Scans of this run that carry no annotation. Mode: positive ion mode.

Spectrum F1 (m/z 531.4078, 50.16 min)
strong (>30%): 273.327 291.336 345.372 513.620
medium (5-30%): 475.491
weak (<5%): 512.753

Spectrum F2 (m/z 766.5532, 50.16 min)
strong (>30%): 184.073
medium (5-30%): 155.010 185.077 186.077 211.036
weak (<5%): 95.086 623.382

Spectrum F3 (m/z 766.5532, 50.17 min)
strong (>30%): 184.112 625.797 679.579 748.746 749.769
medium (5-30%): 185.054 303.349 372.445 403.494 475.560 483.474 623.679 629.728 630.820 672.898 707.820 708.861 710.798 747.720
weak (<5%): 457.435 500.479 624.706 633.644 706.800

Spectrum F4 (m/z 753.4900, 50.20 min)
strong (>30%): 146.982 184.073 569.454 570.458 694.452
medium (5-30%): 390.309 547.471 548.475 693.445

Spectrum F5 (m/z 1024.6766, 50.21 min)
strong (>30%): 520.650 1006.948
medium (5-30%): 538.676 682.868 700.812 844.958 862.837 866.955 882.867 993.100
weak (<5%): 264.286 894.866 1007.890

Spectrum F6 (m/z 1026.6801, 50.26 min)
strong (>30%): 1009.050
medium (5-30%): 520.825 521.787 522.773 702.808 846.915 864.972 1010.014
weak (<5%): 538.781 863.854

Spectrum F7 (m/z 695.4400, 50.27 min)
strong (>30%): 184.073 221.153 363.172 419.234 591.360
medium (5-30%): 137.096 185.077 186.078 193.158 475.297 499.263 509.242 535.297 555.322 583.317 611.385 639.380 647.422 695.444
weak (<5%): 307.109

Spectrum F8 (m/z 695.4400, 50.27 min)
strong (>30%): 647.657
medium (5-30%): 363.312 419.346 475.459 621.628 639.577 677.678

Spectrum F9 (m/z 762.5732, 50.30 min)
strong (>30%): 184.079 577.721
medium (5-30%): 185.071 575.778 577.075 606.787 621.701 675.635 704.709 744.799

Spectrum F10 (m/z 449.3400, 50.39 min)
strong (>30%): 123.120 407.682 414.454 430.828 432.848
medium (5-30%): 153.147 275.732 305.697 336.768 363.786 392.835 421.698

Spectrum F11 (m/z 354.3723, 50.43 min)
strong (>30%): 103.069 175.179 337.355
weak (<5%): 267.331 334.811

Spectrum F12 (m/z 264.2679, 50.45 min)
strong (>30%): 114.047 132.171 133.144
medium (5-30%): 82.082 119.853 124.143 133.829 135.957 168.874 170.111 178.182 201.111 208.254 224.749 255.048

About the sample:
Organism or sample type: Homo sapiens
Instrument: LTQ Orbitrap Velos
Study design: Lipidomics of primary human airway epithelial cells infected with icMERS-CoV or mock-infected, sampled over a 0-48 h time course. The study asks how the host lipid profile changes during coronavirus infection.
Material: primary human airway epithelial cells
Treatment: icMERS-CoV infection
Method: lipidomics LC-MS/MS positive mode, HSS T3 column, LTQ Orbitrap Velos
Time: 36 h
Study: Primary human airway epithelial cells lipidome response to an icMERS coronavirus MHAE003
